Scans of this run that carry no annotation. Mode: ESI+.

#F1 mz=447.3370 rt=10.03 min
strong (>30%): 91.059 93.074 95.091 105.074 107.090 119.090 131.090 133.107 143.090 145.107 155.090 157.107 159.122 169.108 171.123 183.122 185.140 197.139 292.984 390.087
medium (5-30%): 81.073 117.075 147.122 211.156 293.989 305.991 391.093 406.120

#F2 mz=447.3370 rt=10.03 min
strong (>30%): 91.058 93.073 105.074 107.091 119.090 131.091 133.105 143.091 145.107 157.105 185.139 292.984 305.994 390.087
medium (5-30%): 95.091 135.122 147.121 155.091 159.124 169.107 171.124 183.123 195.123 197.138 199.155 209.139 223.152 406.119

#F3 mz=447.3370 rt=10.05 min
strong (>30%): 91.059 93.075 105.074 119.089 131.091 145.106 183.124 292.983 305.992 390.087
medium (5-30%): 95.089 107.091 117.073 133.107 143.091 147.122 155.090 157.106 159.123 169.106 171.123 173.139 185.139 197.139 211.155 293.989 334.023 406.119

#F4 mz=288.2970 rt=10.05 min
strong (>30%): 70.069 88.077 106.090 288.297
medium (5-30%): 68.053 71.091 89.087 90.048 98.011 102.099 103.058 108.084 109.110 143.094 157.114 158.966 169.107 188.960 202.081 205.115 231.003 233.119 244.251 244.270 247.152 270.278 270.297 276.130

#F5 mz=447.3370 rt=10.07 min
strong (>30%): 91.058 93.074 95.090 105.074 107.091 117.074 119.091 131.091 143.090 145.106 157.107 159.123 171.122 183.123 185.140 292.983 390.087
medium (5-30%): 79.058 121.105 133.107 147.121 169.109 195.125 197.139 199.156 211.154 305.993 391.095

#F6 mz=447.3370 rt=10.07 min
strong (>30%): 91.058 93.074 95.089 105.074 107.090 119.090 131.091 133.106 143.091 145.106 159.122 169.106 183.124 197.139 292.982 390.088
medium (5-30%): 79.058 81.072 117.074 121.106 155.090 157.107 171.122 173.138 185.139 305.992 334.022 406.119

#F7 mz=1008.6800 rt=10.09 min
strong (>30%): 86.100 199.186 201.129 227.181 229.125 245.196 300.164 328.193 352.257 367.246 370.271 413.251 465.347 483.357 657.434
medium (5-30%): 183.117 200.170 213.168 228.182 296.209 324.219 342.211 342.277 414.263 441.284 484.361 578.429 596.441

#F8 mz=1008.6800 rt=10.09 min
strong (>30%): 86.101 199.187 201.130 227.183 229.126 245.193 300.162 342.212 352.259 370.269 413.250 483.356 657.438
medium (5-30%): 185.140 185.172 243.139 283.214 296.211 298.221 324.224 328.197 385.257 414.258 437.304 441.282 455.331 465.344 498.342

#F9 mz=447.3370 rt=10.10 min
strong (>30%): 119.089 129.073 131.091 133.107 143.091 145.106 147.121 155.089 157.106 159.120 169.106 171.122 173.138 183.123 185.138 195.123 197.139 292.982 390.086
medium (5-30%): 128.067 142.081 181.106 184.128 199.152 209.138 211.156 237.170 305.991

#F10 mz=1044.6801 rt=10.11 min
strong (>30%): 1044.682
medium (5-30%): 721.464 931.588
weak (<5%): 405.289 477.280 495.293 594.355 608.373 609.388 657.469 703.478 707.473 722.461 728.501 729.516 800.499 801.500 818.506 819.505 914.583 932.597 933.598 972.699

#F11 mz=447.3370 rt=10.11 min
strong (>30%): 91.058 93.074 95.090 105.075 107.090 119.090 121.107 129.075 131.091 133.106 143.091 145.107 157.107 159.121 169.107 171.124 173.135 183.123 185.139 197.138
medium (5-30%): 79.058 117.075 147.123 155.091 195.124 199.153 211.153 390.084

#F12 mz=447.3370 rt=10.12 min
strong (>30%): 119.090 128.066 131.090 133.108 143.090 145.105 155.091 157.107 159.121 169.105 171.122 173.138 183.121 185.139 195.122 197.136
medium (5-30%): 105.075 117.073 129.075 147.122 181.108 207.122 209.140 211.154 223.154 237.170 239.188 447.339
